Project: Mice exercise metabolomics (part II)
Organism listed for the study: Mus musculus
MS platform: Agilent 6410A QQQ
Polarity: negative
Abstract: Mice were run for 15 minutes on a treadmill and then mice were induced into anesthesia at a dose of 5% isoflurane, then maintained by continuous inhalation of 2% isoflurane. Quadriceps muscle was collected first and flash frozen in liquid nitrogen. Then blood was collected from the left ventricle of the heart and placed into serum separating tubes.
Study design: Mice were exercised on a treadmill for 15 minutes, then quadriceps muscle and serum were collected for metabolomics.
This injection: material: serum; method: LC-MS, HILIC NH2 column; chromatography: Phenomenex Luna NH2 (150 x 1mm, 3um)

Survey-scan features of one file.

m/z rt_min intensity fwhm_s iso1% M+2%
292.896 16.00 2.5e3 27 - -
197.810 16.05 3.1e3 9 - -
263.114 16.05 2.6e3 4 - -
162.841 16.05 2.3e3 7 - -
208.937 16.06 1.5e4 9 - -
175.045 16.06 9.8e3 7 - -
154.949 16.06 5.9e3 7 - -
297.825 16.06 2.8e3 10 - -
272.887 16.06 2.0e3 10 - -
232.926 16.08 1.9e4 7 - -
159.846 16.08 2.4e3 7 - -
210.934 16.10 5.8e3 9 - -
188.060 16.10 5.6e3 9 - -
249.040 16.10 2.2e3 28 - -
175.048 16.13 1.1e4 5 - -
233.928 16.13 3.3e3 5 - -
194.910 16.13 3.2e3 12 - -
257.821 16.13 2.6e3 7 - -
159.851 16.13 2.2e3 7 - -
286.913 16.15 1.2e4 9 15 -
336.899 16.15 2.6e3 10 - -
288.972 16.16 2.5e3 10 - -
207.072 16.18 5.9e3 10 - -
234.928 16.18 2.8e3 6 - -
160.847 16.21 2.3e3 13 - -
232.935 16.23 1.9e4 18 - -
175.053 16.23 1.1e4 18 - -
197.815 16.23 3.2e3 8 - -
364.899 16.23 2.3e3 18 - -
152.994 16.23 2.3e3 4 - -
297.833 16.25 2.8e3 29 - -
255.832 16.25 2.8e3 18 - -
162.848 16.25 2.1e3 10 - -
248.982 16.28 3.1e3 7 - -
119.029 16.30 1.5e4 8 - -
257.829 16.30 2.4e3 28 - -
137.038 16.31 5.6e4 6 - -
241.013 16.31 5.4e3 8 - -
318.990 16.31 4.6e3 9 17 14
74.033 16.31 2.9e3 8 - -
197.820 16.33 2.6e3 4 - -
283.276 16.33 2.1e3 6 - -
207.079 16.38 6.1e3 15 - -
286.922 16.41 1.1e4 24 - -
248.984 16.41 3.2e3 10 - -
188.992 16.41 2.0e3 14 - -
138.976 16.45 1.3e4 8 - -
258.926 16.45 3.3e3 9 - -
208.945 16.46 1.4e4 18 - -
138.982 16.46 1.1e4 11 - -
288.916 16.48 5.6e3 9 - -
197.813 16.48 2.7e3 16 - -
195.815 16.50 2.3e3 31 - -
265.050 16.51 1.3e4 11 - -
172.968 16.51 1.2e4 28 - -
154.962 16.53 7.1e3 9 - -
255.828 16.56 2.6e3 24 - -
194.912 16.56 2.5e3 50 - -
175.048 16.63 1.1e4 49 13 -
255.238 16.63 4.6e3 24 - -
289.954 16.63 2.3e3 8 - -
444.910 16.63 2.0e3 11 - -
255.241 16.65 4.0e3 11 - -
248.980 16.65 2.9e3 18 - -
283.268 16.66 2.0e3 59 - -
365.933 16.66 2.0e3 8 - -
290.953 16.66 2.0e3 5 - -
258.928 16.68 3.8e3 17 - -
270.944 16.70 3.0e3 10 - -
312.913 16.73 2.4e3 24 - -
208.938 16.78 1.6e4 12 - -
207.075 16.78 6.2e3 24 - -
292.897 16.78 2.3e3 24 - -
210.937 16.80 7.0e3 31 - -
287.923 16.80 2.3e3 14 - -
247.047 16.86 4.3e3 37 19 -
487.285 16.86 2.5e3 28 41 -
361.079 16.88 3.0e4 9 - -
360.076 16.88 4.2e3 9 - -
157.128 16.91 2.1e3 50 - -
195.817 16.96 2.1e3 5 - -
207.073 16.98 6.4e3 26 - -
312.911 17.00 2.4e3 23 - -
165.025 17.01 7.1e3 13 10 -
121.034 17.01 6.2e3 10 10 -
233.929 17.01 3.5e3 39 - -
210.935 17.03 6.9e3 8 - -
364.892 17.03 3.1e3 56 - -
172.962 17.05 1.3e4 44 - -
247.044 17.05 4.2e3 9 14 47
136.941 17.05 2.2e3 44 - -
234.927 17.08 3.4e3 29 - -
292.897 17.11 2.6e3 11 - -
287.918 17.16 2.9e3 17 - -
247.047 17.18 4.3e3 6 - -
154.953 17.20 6.9e3 37 - -
175.046 17.28 1.1e4 20 - -
297.831 17.30 2.4e3 7 - -
160.847 17.36 2.0e3 7 - -
234.927 17.38 3.3e3 10 - -
197.811 17.38 2.6e3 17 - -
209.939 17.40 2.3e3 45 - -
172.962 17.41 1.5e4 27 - -
136.941 17.43 2.4e3 16 - -
210.935 17.45 8.4e3 20 - -
336.902 17.45 3.7e3 69 33 20
162.842 17.46 2.0e3 20 - -
209.938 17.48 2.5e3 82 - -
208.938 17.50 1.7e4 38 - -
287.914 17.51 2.7e3 19 - -
154.950 17.53 7.1e3 20 - -
257.823 17.53 2.5e3 16 - -
195.814 17.53 2.2e3 44 - -
160.845 17.53 2.1e3 11 - -
487.288 17.58 2.6e3 133 - -
247.049 17.60 3.8e3 7 - -
286.918 17.61 1.5e4 9 15 50
175.050 17.63 1.1e4 9 - -
255.236 17.65 4.3e3 93 25 -
233.931 17.66 3.8e3 9 - -
197.814 17.66 2.5e3 9 - -
292.898 17.66 2.4e3 10 - -
214.920 17.66 2.1e3 20 - -
154.953 17.70 7.0e3 9 - -
257.820 17.71 2.7e3 12 - -
248.977 17.73 2.4e3 28 - -
194.909 17.75 9.9e3 13 - -
272.886 17.75 6.1e3 13 - -
134.897 17.75 5.3e3 12 - -
255.826 17.75 2.8e3 114 - -
136.894 17.75 2.0e3 14 - -
297.826 17.76 3.0e3 160 - -
195.815 17.78 2.1e3 72 - -
257.824 17.81 2.5e3 73 - -
197.811 17.83 2.6e3 19 - -
174.957 17.86 2.1e3 17 - -
160.846 17.95 2.0e3 64 - -
210.936 17.98 8.5e3 69 - -
248.976 17.98 2.5e3 52 - -
234.926 18.01 3.7e3 80 - -
234.928 18.03 3.5e3 8 - -
119.035 18.08 2.6e3 124 - -
286.915 18.10 1.6e4 92 - -
233.928 18.11 4.4e3 108 - -
247.045 18.11 4.4e3 74 16 -
487.286 18.11 2.8e3 241 - -
136.939 18.11 2.8e3 69 - -
208.938 18.16 1.9e4 72 - -
172.961 18.16 1.6e4 69 - -
364.892 18.16 3.8e3 74 25 -
197.811 18.23 2.5e3 57 - -
162.843 18.23 2.0e3 69 - -
288.918 18.30 7.1e3 7 - -
209.941 18.30 2.3e3 10 - -
207.073 18.31 6.5e3 68 - -
172.965 18.33 1.5e4 10 - -
258.928 18.35 4.6e3 13 - -
194.915 18.35 2.3e3 7 - -
136.943 18.38 3.2e3 16 - -
175.047 18.45 1.1e4 72 - -
503.279 18.45 2.0e3 139 - -
234.929 18.46 3.4e3 17 - -
299.824 18.51 2.3e3 151 - -
310.906 18.53 2.5e3 93 - -
232.928 18.56 2.4e4 69 - -
154.951 18.60 8.4e3 69 - -
287.917 18.60 2.4e3 9 - -
258.925 18.65 5.3e3 125 - -
257.821 18.65 2.3e3 9 - -
312.911 18.66 3.6e3 121 - -
287.915 18.66 2.7e3 84 - -
292.895 18.68 3.4e3 95 - -
330.923 18.68 2.4e3 143 - -
336.902 18.71 4.6e3 75 30 20
174.958 18.71 2.0e3 8 - -
116.032 18.81 7.0e3 5 - -
377.999 18.81 5.3e3 8 - -
456.973 18.81 2.9e3 7 22 21
378.997 18.83 1.8e4 11 13 11
301.021 18.83 1.2e4 6 - -
191.026 18.83 1.2e4 6 9 -
207.073 18.83 6.1e3 28 - -
372.976 18.83 4.9e3 12 19 -
417.102 18.83 4.2e3 6 - -
300.024 18.83 3.6e3 5 - -
379.994 18.83 2.1e3 10 - -
294.997 18.85 3.5e3 10 - -
172.961 18.95 1.7e4 19 - -
210.935 18.95 8.1e3 19 - -
247.044 18.95 3.9e3 32 - -
196.980 18.96 2.9e3 8 - -
299.823 18.96 2.0e3 58 - -
257.822 19.03 2.6e3 19 - -
233.927 19.04 4.0e3 19 - -
173.961 19.04 2.2e3 92 - -
336.900 19.06 4.7e3 16 - -
160.845 19.06 2.0e3 19 - -
207.072 19.11 6.2e3 19 - -
234.925 19.11 3.3e3 9 - -
232.927 19.14 2.3e4 19 - -
136.939 19.14 2.9e3 19 - -
287.915 19.24 2.7e3 20 - -
209.937 19.24 2.1e3 25 - -
173.963 19.26 2.5e3 17 - -
197.811 19.29 2.4e3 10 - -
312.914 19.34 3.2e3 13 - -
174.963 19.34 2.1e3 4 - -
283.270 19.34 2.0e3 13 - -
255.237 19.36 3.7e3 90 - -
78.963 19.36 2.6e3 8 - -
323.939 19.38 4.3e3 7 13 -
234.927 19.38 3.9e3 86 - -
191.025 19.39 2.7e3 19 - -
257.822 19.41 2.1e3 11 - -
255.826 19.43 2.5e3 107 - -
209.940 19.46 2.5e3 19 - -
247.046 19.48 4.1e3 84 - -
433.299 19.49 2.0e3 112 27 -
286.916 19.51 1.5e4 120 17 -
330.926 19.51 2.3e3 5 - -
160.846 19.56 2.1e3 43 - -
197.813 19.59 2.4e3 46 - -
288.914 19.63 7.4e3 159 - -
287.914 19.63 2.5e3 8 - -
257.822 19.69 2.3e3 10 - -
233.928 19.73 4.1e3 29 - -
297.827 19.76 2.6e3 114 - -
208.938 19.84 1.7e4 207 - -
210.936 19.84 7.8e3 142 - -
209.938 19.84 2.2e3 64 - -
287.915 19.86 2.7e3 46 - -
207.076 19.91 6.9e3 8 - -
297.829 19.91 2.4e3 7 - -
214.918 19.91 2.1e3 66 - -
345.012 20.09 5.5e3 8 - -
173.961 20.09 2.6e3 40 - -
174.960 20.09 2.2e3 48 - -
364.893 20.11 3.2e3 231 - -
209.942 20.18 2.3e3 11 - -
232.929 20.26 2.5e4 109 - -
257.823 20.29 2.4e3 87 - -
233.929 20.39 4.1e3 32 - -
310.906 20.41 2.5e3 106 - -
330.923 20.43 2.9e3 65 - -
292.895 20.46 3.5e3 222 - -
174.959 20.59 2.1e3 30 - -
173.961 20.63 2.6e3 30 - -
287.916 20.66 2.9e3 64 - -
233.926 20.68 4.0e3 8 - -
314.910 20.68 2.0e3 34 - -
174.961 20.94 2.2e3 34 - -
255.236 21.04 3.3e3 54 - -
207.073 21.09 7.6e3 117 - -
233.927 21.11 3.8e3 14 - -
286.916 21.21 1.4e4 159 - -
174.958 21.29 2.7e3 37 - -
173.962 21.31 2.7e3 33 - -
297.827 21.36 2.2e3 48 - -
119.035 21.38 3.2e3 136 - -
209.941 21.41 2.0e3 10 - -
234.926 21.46 3.7e3 75 - -
173.960 21.49 2.6e3 11 - -
258.925 21.53 7.8e3 43 - -
314.914 21.71 2.3e3 7 - -
232.929 21.73 2.3e4 27 - -
337.903 21.74 2.1e3 55 - -
173.961 21.76 2.7e3 7 - -
257.929 21.78 2.3e3 127 - -
174.960 21.79 2.9e3 47 - -
314.910 21.84 2.3e3 76 - -
173.964 21.88 2.6e3 10 - -
288.914 21.94 6.5e3 101 - -
247.046 21.94 4.0e3 88 - -
119.035 21.98 2.5e3 43 - -
208.943 22.01 1.4e4 9 - -
136.944 22.01 3.9e3 9 - -
314.911 22.04 2.2e3 21 - -
286.920 22.06 1.3e4 9 - -
258.929 22.06 8.2e3 9 - -
312.915 22.06 4.8e3 13 - -
136.940 22.08 4.2e3 169 - -
234.926 22.08 3.2e3 39 - -
207.073 22.09 7.7e3 60 - -
154.955 22.11 1.3e4 9 - -
173.965 22.11 2.6e3 13 - -
288.917 22.14 5.9e3 24 - -
287.920 22.14 2.4e3 13 - -
175.047 22.23 1.4e4 183 - -
233.930 22.23 3.9e3 10 - -
255.237 22.23 3.4e3 39 - -
258.925 22.24 8.4e3 23 - -
174.959 22.38 3.0e3 11 - -
257.928 22.41 2.3e3 38 - -
173.961 22.43 3.2e3 51 - -
209.938 22.43 2.3e3 24 - -
210.936 22.46 6.3e3 17 - -
297.827 22.51 2.0e3 39 - -
233.929 22.53 4.2e3 11 - -
312.911 22.54 5.2e3 196 - -
258.924 22.56 8.8e3 29 - -
440.876 22.59 2.0e3 145 38 -
172.962 22.64 2.6e4 207 - -
247.046 22.64 4.1e3 18 - -
259.923 22.64 2.0e3 25 - -
136.944 22.66 4.1e3 14 - -
234.929 22.66 3.3e3 11 - -
337.902 22.68 2.5e3 61 - -
287.916 22.68 2.4e3 86 - -
255.239 22.71 3.3e3 19 - -
257.933 22.73 2.5e3 13 - -
209.943 22.73 2.1e3 6 - -
403.078 22.76 2.6e3 10 - -
175.047 22.78 1.4e4 37 15 -
209.938 22.78 2.0e3 42 - -
154.951 22.81 1.5e4 219 - -
258.928 22.81 8.8e3 10 - -
247.047 22.89 4.5e3 38 - -
259.923 22.91 2.2e3 8 - -
255.239 22.99 3.3e3 19 - -
155.952 23.03 2.0e3 34 - -
232.932 23.06 2.1e4 7 - -
210.938 23.06 6.7e3 35 - -
314.913 23.06 2.6e3 9 - -
440.877 23.06 2.1e3 33 - -
232.928 23.09 2.3e4 111 - -
312.915 23.11 5.3e3 7 - -
214.918 23.16 2.1e3 181 - -
174.960 23.18 2.9e3 48 - -
234.925 23.21 3.5e3 57 15 -
176.048 23.21 2.0e3 32 - -
210.935 23.23 6.4e3 41 - -
207.074 23.33 8.2e3 66 - -
396.866 23.33 4.2e3 42 - -
233.927 23.33 3.8e3 35 - -
136.940 23.34 4.7e3 62 - -
310.906 23.36 2.6e3 182 - -
234.929 23.39 3.3e3 20 - -
314.910 23.39 2.8e3 40 - -
233.930 23.43 3.7e3 22 - -
173.962 23.43 3.4e3 62 - -
255.236 23.46 3.2e3 51 - -
232.931 23.48 2.3e4 12 - -
258.924 23.49 9.7e3 33 - -
288.911 23.49 5.9e3 21 - -
287.916 23.49 2.3e3 32 - -
335.907 23.51 2.6e3 115 - -
474.846 23.56 2.5e3 152 - -
337.902 23.56 2.4e3 69 - -
330.923 23.58 3.9e3 46 - -
257.929 23.63 3.3e3 66 - -
233.926 23.64 3.8e3 10 - -
336.902 23.66 9.4e3 264 - -
292.894 23.66 3.7e3 32 - -
174.958 23.66 3.1e3 11 - -
287.913 23.66 2.4e3 14 - -
175.047 23.69 1.4e4 48 - -
172.962 23.73 2.9e4 72 - -
247.044 23.73 4.6e3 34 16 43
314.908 23.73 2.6e3 17 - -
440.875 23.73 2.0e3 34 - -
396.869 23.74 4.4e3 227 - -
332.920 23.76 2.0e3 62 - -
176.049 23.76 2.0e3 8 - -
154.952 23.79 1.6e4 11 - -
258.926 23.84 1.0e4 39 - -
207.072 23.84 8.9e3 17 - -
312.911 23.84 5.7e3 63 - -
311.915 23.84 2.1e3 60 - -
966.001 23.86 8.9e3 502 - -
956.976 23.86 4.1e3 121 - -
119.035 23.88 5.0e3 49 - -
286.955 23.93 1.2e4 5 - -
292.936 23.93 3.3e3 5 - -
208.966 23.94 1.5e4 5 - -
258.960 23.94 1.0e4 5 - -
336.949 23.96 9.8e3 5 - -
207.100 23.96 9.4e3 5 - -
136.958 23.96 4.8e3 5 - -
330.968 23.96 3.7e3 5 - -
310.947 23.96 2.1e3 5 - -
136.941 24.04 5.3e3 6 - -
247.046 24.04 4.5e3 6 - -
292.896 24.04 3.8e3 6 - -
119.033 24.04 2.5e3 11 - -
232.929 24.06 2.3e4 43 - -
208.939 24.06 1.5e4 6 - -
233.929 24.06 4.1e3 6 - -
288.914 24.08 5.6e3 6 - -
330.922 24.08 3.7e3 6 - -
174.960 24.08 3.0e3 6 - -
364.894 24.08 2.9e3 63 - -
234.927 24.09 3.4e3 18 - -
257.929 24.11 2.6e3 19 - -
286.918 24.16 1.2e4 25 - -
310.907 24.16 2.7e3 53 - -
233.928 24.19 3.9e3 9 - -
258.927 24.21 1.0e4 25 - -
207.073 24.21 8.3e3 9 - -
247.049 24.21 4.8e3 18 20 41
287.918 24.23 2.1e3 25 - -
